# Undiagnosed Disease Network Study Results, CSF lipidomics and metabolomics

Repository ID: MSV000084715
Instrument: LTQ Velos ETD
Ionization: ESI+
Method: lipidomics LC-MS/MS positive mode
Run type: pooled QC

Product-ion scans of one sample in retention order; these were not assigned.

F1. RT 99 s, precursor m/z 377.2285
mzs <- c(179.190, 227.185, 231.283, 247.231, 281.186, 289.267, 317.154, 319.204, 333.127, 341.352, 342.171, 349.284, 359.189, 360.254)
intensities <- c(7, 8, 8, 7, 8, 8, 26, 15, 9, 13, 11, 10, 100, 31)

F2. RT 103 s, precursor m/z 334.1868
mzs <- c(97.091, 99.123, 101.123, 109.111, 113.094, 115.032, 149.046, 157.067, 167.162, 169.123, 171.151, 299.047, 316.259, 317.177)
intensities <- c(35, 20, 38, 27, 25, 32, 23, 21, 26, 22, 54, 29, 46, 100)

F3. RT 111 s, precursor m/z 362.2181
mzs <- c(97.127, 99.110, 101.128, 113.029, 115.090, 141.061, 157.017, 302.157, 303.181, 311.229, 319.094, 327.199, 344.243, 345.125)
intensities <- c(6, 15, 7, 11, 6, 6, 12, 8, 6, 7, 6, 16, 21, 100)

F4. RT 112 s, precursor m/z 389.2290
mzs <- c(245.189, 269.171, 283.088, 291.173, 305.087, 315.330, 327.114, 328.977, 331.085, 333.134, 353.069, 354.198, 371.239, 372.165)
intensities <- c(13, 22, 16, 17, 24, 15, 12, 42, 25, 17, 28, 15, 99, 100)

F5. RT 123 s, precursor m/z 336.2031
mzs <- c(97.126, 114.987, 123.102, 131.064, 169.076, 179.135, 204.189, 249.136, 279.132, 294.282, 300.170, 301.028, 318.151, 319.148)
intensities <- c(10, 15, 20, 10, 11, 12, 11, 9, 9, 14, 11, 31, 95, 100)

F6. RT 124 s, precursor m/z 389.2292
mzs <- c(257.180, 261.299, 289.285, 303.138, 317.283, 325.709, 328.935, 331.087, 333.374, 343.268, 345.149, 354.151, 371.134, 372.154)
intensities <- c(6, 6, 7, 7, 6, 7, 14, 14, 7, 8, 15, 9, 79, 100)

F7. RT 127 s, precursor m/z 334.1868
mzs <- c(99.086, 101.053, 109.131, 113.142, 115.069, 123.104, 149.132, 167.118, 169.115, 171.098, 257.161, 299.183, 316.162, 317.166)
intensities <- c(18, 34, 22, 23, 19, 14, 15, 13, 24, 37, 14, 25, 36, 100)

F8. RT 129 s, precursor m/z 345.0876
mzs <- c(219.142, 225.121, 245.155, 271.156, 281.294, 283.178, 299.237, 301.153, 303.214, 309.180, 313.213, 327.224, 328.151, 336.316)
intensities <- c(8, 8, 6, 8, 7, 7, 11, 10, 10, 25, 10, 100, 47, 8)

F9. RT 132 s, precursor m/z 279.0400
mzs <- c(183.060, 197.081, 201.071, 205.086, 215.074, 229.010, 243.022, 247.008, 260.992)
intensities <- c(46, 51, 62, 6, 85, 17, 21, 61, 100)

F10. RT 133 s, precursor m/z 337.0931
mzs <- c(179.036, 209.116, 249.159, 253.099, 277.282, 279.157, 291.174, 293.246, 294.219, 301.034, 305.096, 309.200, 319.037, 320.121)
intensities <- c(5, 5, 7, 5, 7, 9, 14, 6, 11, 12, 9, 5, 100, 10)

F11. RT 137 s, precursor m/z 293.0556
mzs <- c(197.066, 215.062, 243.040, 260.989, 275.052)
intensities <- c(38, 100, 15, 97, 59)

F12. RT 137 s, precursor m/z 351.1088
mzs <- c(171.153, 172.111, 193.132, 211.173, 218.210, 250.895, 267.082, 293.111, 305.099, 308.084, 319.131, 333.136, 333.978, 345.342)
intensities <- c(15, 11, 10, 15, 21, 9, 12, 59, 16, 30, 23, 100, 9, 13)

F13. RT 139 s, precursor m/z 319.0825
mzs <- c(219.219, 220.167, 221.772, 243.169, 258.261, 259.210, 265.266, 273.295, 276.196, 277.214, 291.356, 300.118, 301.294, 302.112)
intensities <- c(16, 9, 10, 16, 17, 11, 15, 26, 20, 18, 20, 9, 100, 40)

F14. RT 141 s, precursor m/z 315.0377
mzs <- c(136.093, 179.155, 187.135, 255.206, 269.147, 271.223, 272.150, 279.268, 280.213, 283.024, 287.150, 296.137, 297.116, 298.179)
intensities <- c(8, 3, 6, 10, 14, 5, 5, 3, 4, 100, 14, 17, 46, 21)

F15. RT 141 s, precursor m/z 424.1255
mzs <- c(90.109, 132.053, 164.109, 210.091, 293.048, 311.117, 381.194, 388.123, 392.094, 405.424, 406.164, 407.096, 415.315, 416.289)
intensities <- c(3, 100, 5, 7, 11, 3, 6, 3, 6, 6, 15, 8, 80, 6)

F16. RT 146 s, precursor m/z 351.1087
mzs <- c(151.139, 171.169, 210.231, 218.181, 219.128, 245.079, 261.115, 290.272, 293.085, 308.104, 316.188, 319.040, 333.266, 334.254)
intensities <- c(25, 33, 22, 44, 22, 12, 19, 13, 100, 31, 12, 21, 89, 12)

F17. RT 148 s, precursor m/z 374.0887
mzs <- c(114.003, 133.978, 140.034, 257.190, 261.036, 291.845, 299.178, 307.193, 321.025, 342.104, 352.716, 356.254, 357.205, 365.356)
intensities <- c(100, 3, 17, 3, 8, 3, 9, 3, 3, 4, 7, 3, 8, 3)

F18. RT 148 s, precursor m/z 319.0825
mzs <- c(102.048, 115.978, 163.152, 185.060, 246.193, 280.996)
intensities <- c(23, 20, 21, 21, 25, 100)

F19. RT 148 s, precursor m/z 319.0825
mzs <- c(137.179, 199.209, 205.090, 221.177, 227.971, 237.142, 245.190, 255.029, 259.182, 277.177, 280.927, 286.177, 287.229, 301.288)
intensities <- c(33, 19, 12, 14, 12, 100, 13, 13, 45, 15, 25, 15, 39, 13)

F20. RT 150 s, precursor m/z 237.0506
mzs <- c(118.927, 191.991, 205.004, 219.220, 220.148)
intensities <- c(19, 2, 100, 11, 2)

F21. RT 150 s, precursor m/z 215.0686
mzs <- c(71.057, 83.043, 97.014, 101.046, 119.053, 137.083, 165.066, 182.988, 185.168, 197.124)
intensities <- c(6, 18, 10, 23, 100, 3, 12, 4, 3, 4)

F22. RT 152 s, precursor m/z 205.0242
mzs <- c(88.035, 130.078, 133.138, 144.949, 157.135, 159.101, 163.180, 167.134, 168.126, 172.019, 173.208, 186.103, 186.897, 188.065)
intensities <- c(10, 12, 20, 29, 17, 14, 27, 14, 15, 100, 47, 10, 19, 60)

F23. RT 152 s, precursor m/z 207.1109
mzs <- c(65.083, 109.111, 111.090, 117.119, 121.056, 123.098, 131.065, 135.124, 143.013, 147.161, 161.206, 164.155, 165.129, 189.199)
intensities <- c(9, 16, 4, 15, 44, 14, 33, 24, 27, 40, 8, 65, 96, 100)

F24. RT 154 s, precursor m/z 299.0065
mzs <- c(134.970, 143.129, 171.027, 199.080, 211.186, 217.074, 225.190, 235.152, 239.090, 242.968, 253.205, 255.168, 267.171, 281.212)
intensities <- c(3, 3, 3, 100, 9, 20, 3, 5, 3, 4, 4, 6, 17, 14)

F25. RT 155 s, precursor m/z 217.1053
mzs <- c(83.116, 117.044, 119.030, 121.146, 127.149, 135.119, 155.094, 156.993, 171.200, 173.110, 181.193, 185.059, 187.079, 199.209)
intensities <- c(12, 12, 67, 57, 11, 27, 20, 10, 7, 35, 19, 22, 14, 100)

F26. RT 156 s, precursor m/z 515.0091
mzs <- c(104.992, 186.996, 268.999)
intensities <- c(33, 100, 49)

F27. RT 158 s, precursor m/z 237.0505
mzs <- c(104.082, 119.031, 123.066, 138.173, 141.054, 162.137, 163.185, 173.204, 175.163, 177.043, 191.060, 205.054, 219.155)
intensities <- c(2, 10, 3, 3, 4, 2, 17, 4, 2, 3, 5, 100, 8)

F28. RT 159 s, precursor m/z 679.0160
mzs <- c(104.992, 186.996, 268.999)
intensities <- c(11, 49, 100)

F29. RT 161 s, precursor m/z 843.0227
mzs <- c(514.941, 596.993, 678.934, 760.950)
intensities <- c(16, 4, 100, 38)

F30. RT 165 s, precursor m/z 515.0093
mzs <- c(104.992, 186.996, 268.999)
intensities <- c(33, 100, 47)

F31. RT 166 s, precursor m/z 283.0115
mzs <- c(133.076, 177.104, 195.176, 206.128, 207.182, 209.178, 221.169, 223.235, 239.210, 249.173, 250.276, 251.099, 265.228, 283.013)
intensities <- c(16, 16, 5, 3, 5, 7, 2, 6, 3, 9, 12, 11, 11, 100)

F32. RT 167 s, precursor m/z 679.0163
mzs <- c(104.992, 186.996, 268.999)
intensities <- c(11, 50, 100)

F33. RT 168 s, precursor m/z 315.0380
mzs <- c(105.034, 154.970, 156.084, 170.028, 187.063, 213.120, 219.120, 233.075, 255.191, 269.262, 271.095, 279.275, 282.982, 297.167)
intensities <- c(6, 4, 6, 10, 6, 6, 5, 17, 4, 6, 5, 5, 100, 29)

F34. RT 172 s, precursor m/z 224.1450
mzs <- c(136.106, 137.113, 163.095, 163.117, 164.101, 164.123, 165.108, 205.106, 206.112, 207.118)
intensities <- c(3, 7, 11, 4, 33, 9, 10, 33, 100, 33)

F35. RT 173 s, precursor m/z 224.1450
mzs <- c(205.181, 206.111, 207.102)
intensities <- c(36, 100, 35)

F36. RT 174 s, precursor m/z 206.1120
mzs <- c(148.135, 163.124, 164.085, 174.072)
intensities <- c(4, 14, 100, 4)

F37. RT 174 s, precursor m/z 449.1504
mzs <- c(260.993, 337.025, 393.088, 449.148)
intensities <- c(9, 52, 100, 20)

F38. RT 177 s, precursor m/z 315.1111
mzs <- c(118.987, 121.066, 128.954, 187.113, 189.029, 199.828, 219.040, 241.098, 255.113, 255.157, 269.191, 283.011, 283.108, 297.187)
intensities <- c(16, 7, 7, 21, 15, 7, 36, 8, 17, 11, 11, 100, 33, 17)

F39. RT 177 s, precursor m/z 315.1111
mzs <- c(147.151, 187.123, 209.130, 227.201, 233.075, 240.119, 255.150, 256.185, 257.192, 269.168, 271.042, 282.994, 297.260, 298.135)
intensities <- c(12, 51, 10, 13, 11, 9, 51, 14, 12, 67, 10, 100, 91, 25)

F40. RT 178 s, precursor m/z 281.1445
mzs <- c(204.118, 205.154, 206.138, 220.129, 221.124, 248.195, 249.087, 263.101)
intensities <- c(3, 19, 18, 10, 18, 58, 100, 4)

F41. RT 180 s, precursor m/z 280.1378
mzs <- c(146.091, 147.060, 204.101, 205.095, 206.089, 219.092, 220.110, 247.088, 248.110, 262.096)
intensities <- c(4, 3, 9, 17, 3, 4, 15, 22, 100, 4)

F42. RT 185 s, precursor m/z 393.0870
mzs <- c(337.007, 375.160, 393.085)
intensities <- c(100, 5, 43)

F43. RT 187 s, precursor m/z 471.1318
mzs <- c(209.059, 223.145, 297.168, 339.253, 341.221, 383.146, 397.031, 411.197, 413.214, 438.225, 439.215, 452.322, 453.239, 454.309)
intensities <- c(12, 12, 12, 13, 18, 20, 12, 24, 15, 19, 44, 16, 100, 26)

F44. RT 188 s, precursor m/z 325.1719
mzs <- c(109.061, 237.101, 251.002, 262.072, 265.181, 267.199, 279.248, 280.112, 289.224, 291.182, 292.254, 307.199)
intensities <- c(20, 6, 5, 100, 12, 8, 9, 87, 6, 8, 5, 54)

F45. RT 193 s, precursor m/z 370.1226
mzs <- c(149.962, 156.083, 281.194, 294.091, 310.208, 311.262, 312.254, 322.197, 323.193, 335.301, 338.134, 351.258, 352.200, 353.203)
intensities <- c(5, 4, 5, 16, 5, 100, 61, 93, 4, 5, 35, 5, 20, 20)

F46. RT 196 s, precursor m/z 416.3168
mzs <- c(254.988, 269.094, 279.186, 331.166, 339.293, 353.136, 356.138, 357.190, 371.127, 381.174, 384.133, 385.150, 398.078, 399.165)
intensities <- c(5, 23, 5, 5, 9, 9, 6, 11, 7, 18, 12, 5, 38, 100)

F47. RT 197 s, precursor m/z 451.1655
mzs <- c(331.125, 387.208, 395.124, 433.185)
intensities <- c(4, 52, 100, 46)

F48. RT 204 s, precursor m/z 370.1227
mzs <- c(167.074, 289.138, 294.030, 295.135, 307.259, 310.237, 311.215, 322.151, 323.124, 334.157, 335.216, 338.018, 352.157, 353.224)
intensities <- c(24, 11, 18, 11, 11, 15, 11, 100, 10, 11, 12, 53, 78, 51)

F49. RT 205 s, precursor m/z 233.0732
mzs <- c(109.111, 135.112, 137.175, 148.132, 161.079, 163.193, 173.215, 175.109, 177.144, 189.134, 191.172, 201.150, 205.141, 215.089)
intensities <- c(8, 9, 6, 87, 7, 8, 22, 20, 17, 11, 30, 7, 26, 100)

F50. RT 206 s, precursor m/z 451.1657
mzs <- c(331.146, 387.180, 395.105, 433.151)
intensities <- c(4, 50, 100, 42)

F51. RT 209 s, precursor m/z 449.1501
mzs <- c(181.063, 260.993, 269.131, 337.025, 353.189, 371.199, 393.087, 399.149)
intensities <- c(11, 10, 22, 27, 17, 18, 100, 7)

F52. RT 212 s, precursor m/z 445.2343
mzs <- c(255.234, 271.284, 313.159, 357.165, 384.940, 385.658, 387.151, 401.240, 409.280, 413.266, 427.231, 428.268, 429.117, 436.729)
intensities <- c(9, 22, 12, 10, 19, 12, 18, 9, 12, 11, 100, 71, 43, 8)

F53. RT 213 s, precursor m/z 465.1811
mzs <- c(331.123, 377.085, 387.179, 409.083, 433.125, 433.784, 447.252)
intensities <- c(4, 3, 64, 60, 100, 2, 2)

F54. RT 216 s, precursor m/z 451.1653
mzs <- c(331.134, 377.091, 387.181, 395.105, 433.129, 451.162)
intensities <- c(4, 2, 53, 100, 44, 4)

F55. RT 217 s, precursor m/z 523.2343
mzs <- c(365.234, 435.335, 449.257, 461.166, 463.143, 465.144, 478.340, 479.246, 491.162, 504.395, 505.323, 506.210, 514.124, 517.470)
intensities <- c(5, 8, 7, 5, 21, 100, 6, 9, 9, 8, 37, 14, 5, 5)

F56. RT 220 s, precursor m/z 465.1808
mzs <- c(331.169, 377.118, 387.197, 409.143, 433.170)
intensities <- c(3, 3, 62, 55, 100)

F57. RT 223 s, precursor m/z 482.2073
mzs <- c(404.398, 419.236, 422.243, 425.192, 426.124, 463.354, 464.544, 465.202)
intensities <- c(2, 5, 4, 3, 4, 3, 24, 100)

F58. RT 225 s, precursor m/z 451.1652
mzs <- c(331.137, 387.196, 395.090, 433.124)
intensities <- c(4, 53, 100, 44)

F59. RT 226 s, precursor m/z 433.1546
mzs <- c(147.045, 321.039, 347.088, 377.084, 377.730, 415.261)
intensities <- c(3, 23, 5, 100, 3, 2)

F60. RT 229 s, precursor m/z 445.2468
mzs <- c(183.145, 271.157, 313.109, 357.248, 362.971, 385.145, 387.157, 399.232, 401.080, 407.160, 409.137, 427.119, 428.318, 429.091)
intensities <- c(7, 24, 8, 10, 9, 16, 21, 6, 7, 8, 10, 100, 97, 52)

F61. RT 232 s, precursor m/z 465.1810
mzs <- c(331.070, 377.057, 387.142, 409.063, 433.131)
intensities <- c(4, 3, 61, 36, 100)

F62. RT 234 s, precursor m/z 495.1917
mzs <- c(369.167, 439.106, 495.198)
intensities <- c(14, 100, 35)

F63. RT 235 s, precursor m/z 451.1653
mzs <- c(331.223, 387.180, 395.080, 395.685, 433.157)
intensities <- c(4, 53, 100, 3, 45)

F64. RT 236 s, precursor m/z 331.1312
mzs <- c(83.070, 101.033, 175.016, 181.043, 227.025, 231.037, 275.072, 301.184, 313.230, 331.130)
intensities <- c(11, 5, 71, 7, 10, 43, 94, 2, 5, 100)

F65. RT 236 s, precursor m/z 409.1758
mzs <- c(117.010, 147.021, 175.016, 275.069, 313.121, 321.030, 331.131, 377.093, 391.109, 409.176)
intensities <- c(1, 1, 1, 1, 2, 1, 15, 14, 1, 100)

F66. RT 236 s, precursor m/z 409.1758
mzs <- c(331.130, 353.042, 377.077, 377.739, 391.262)
intensities <- c(67, 3, 100, 3, 2)

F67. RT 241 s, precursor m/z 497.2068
mzs <- c(197.072, 301.157, 401.251, 419.250, 440.193, 441.172, 447.185, 465.225, 479.241)
intensities <- c(14, 3, 41, 100, 4, 7, 21, 58, 27)

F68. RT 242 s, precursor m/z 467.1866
mzs <- c(100.022, 112.005, 331.132, 332.134, 333.137, 353.035, 371.191, 378.095, 379.097, 389.201, 411.130, 435.161, 449.175, 467.187)
intensities <- c(4, 3, 9, 16, 49, 3, 9, 10, 20, 33, 7, 68, 5, 100)

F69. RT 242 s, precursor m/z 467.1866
mzs <- c(332.152, 333.098, 378.132, 387.207, 388.207, 389.169, 409.095, 410.108, 411.080, 433.305, 434.192, 435.130)
intensities <- c(3, 2, 2, 10, 65, 41, 7, 25, 17, 13, 100, 70)

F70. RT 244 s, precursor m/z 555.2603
mzs <- c(423.097, 425.162, 465.234, 495.234, 496.570, 497.240, 499.049, 500.037, 525.182, 537.301)
intensities <- c(5, 2, 3, 6, 8, 100, 60, 4, 2, 10)

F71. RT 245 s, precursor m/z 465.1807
mzs <- c(331.162, 377.102, 387.218, 409.141, 433.189, 433.849)
intensities <- c(3, 2, 62, 38, 100, 3)

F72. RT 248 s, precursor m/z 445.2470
mzs <- c(149.089, 182.133, 205.213, 225.261, 313.244, 317.380, 381.140, 389.293, 410.417, 411.428, 423.424, 427.251, 428.373, 429.160)
intensities <- c(8, 8, 10, 7, 20, 9, 19, 17, 9, 11, 12, 43, 100, 48)

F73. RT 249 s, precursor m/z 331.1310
mzs <- c(101.054, 175.017, 181.053, 227.115, 231.056, 275.066, 301.119, 313.186)
intensities <- c(5, 69, 6, 8, 39, 100, 3, 4)

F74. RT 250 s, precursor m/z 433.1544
mzs <- c(147.092, 321.001, 347.064, 377.048, 387.208, 388.164)
intensities <- c(3, 20, 5, 100, 2, 3)

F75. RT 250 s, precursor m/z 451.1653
mzs <- c(331.141, 387.169, 395.068, 433.146, 434.132)
intensities <- c(4, 55, 100, 47, 4)

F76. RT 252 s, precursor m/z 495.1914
mzs <- c(369.228, 439.133, 439.833)
intensities <- c(14, 100, 3)

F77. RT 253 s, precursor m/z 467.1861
mzs <- c(332.161, 378.134, 387.255, 388.238, 389.225, 409.151, 410.145, 411.136, 433.249, 434.230, 435.158)
intensities <- c(3, 2, 9, 62, 35, 6, 24, 12, 9, 100, 53)

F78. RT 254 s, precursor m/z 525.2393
mzs <- c(419.193, 437.033, 453.275, 463.371, 465.116, 466.173, 467.223, 469.157, 479.980, 483.114, 507.229, 508.022, 516.114, 516.856)
intensities <- c(6, 6, 10, 8, 66, 100, 41, 6, 6, 55, 12, 7, 47, 17)

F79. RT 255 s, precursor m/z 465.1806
mzs <- c(331.152, 377.082, 387.164, 409.128, 433.154)
intensities <- c(4, 3, 65, 60, 100)

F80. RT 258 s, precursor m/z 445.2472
mzs <- c(212.095, 223.193, 296.947, 342.310, 355.193, 373.242, 378.938, 387.198, 402.211, 413.159, 415.306, 417.169, 427.338, 429.030)
intensities <- c(16, 27, 9, 14, 17, 16, 26, 26, 46, 15, 17, 58, 46, 100)

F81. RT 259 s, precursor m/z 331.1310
mzs <- c(83.070, 101.003, 175.011, 181.015, 227.025, 231.057, 275.082, 301.139, 313.150, 331.127)
intensities <- c(9, 4, 67, 6, 8, 42, 100, 3, 2, 99)

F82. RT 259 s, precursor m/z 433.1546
mzs <- c(147.020, 321.020, 347.072, 377.076, 377.804, 387.167, 388.202)
intensities <- c(2, 17, 4, 100, 3, 2, 3)

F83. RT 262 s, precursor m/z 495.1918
mzs <- c(369.188, 439.134)
intensities <- c(13, 100)

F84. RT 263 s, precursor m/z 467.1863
mzs <- c(332.241, 387.266, 388.247, 389.209, 409.137, 410.173, 411.143, 433.377, 434.189, 435.143)
intensities <- c(4, 8, 65, 27, 6, 24, 9, 11, 100, 43)

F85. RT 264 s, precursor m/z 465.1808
mzs <- c(331.114, 377.064, 387.185, 409.072, 433.107, 433.790)
intensities <- c(5, 3, 66, 25, 100, 2)

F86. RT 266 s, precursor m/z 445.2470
mzs <- c(153.010, 171.950, 220.184, 239.090, 329.064, 387.437, 389.136, 392.072, 399.112, 410.114, 411.213, 426.448, 427.318, 429.082)
intensities <- c(21, 21, 29, 53, 27, 40, 38, 48, 33, 24, 22, 74, 100, 39)

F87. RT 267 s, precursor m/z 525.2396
mzs <- c(371.331, 419.320, 437.285, 447.254, 465.217, 466.228, 467.167, 469.220, 483.235, 489.279, 495.067, 507.329, 508.169, 516.442)
intensities <- c(2, 11, 3, 4, 39, 100, 39, 22, 43, 2, 3, 7, 4, 29)

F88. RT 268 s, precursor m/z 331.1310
mzs <- c(83.118, 101.052, 174.997, 181.039, 226.998, 231.042, 275.072, 301.135, 313.281, 331.132)
intensities <- c(10, 4, 67, 6, 7, 36, 97, 2, 2, 100)

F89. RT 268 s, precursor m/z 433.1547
mzs <- c(147.006, 321.042, 347.073, 377.080, 377.686, 387.201, 388.183)
intensities <- c(3, 26, 6, 100, 3, 4, 6)

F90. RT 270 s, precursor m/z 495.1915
mzs <- c(369.185, 439.120, 440.016)
intensities <- c(13, 100, 3)

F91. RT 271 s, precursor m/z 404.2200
mzs <- c(111.129, 113.101, 241.186, 286.263, 297.294, 312.243, 321.994, 330.302, 345.123, 348.252, 349.160, 369.226, 386.234, 387.191)
intensities <- c(7, 11, 7, 10, 8, 6, 7, 10, 8, 25, 7, 13, 23, 100)
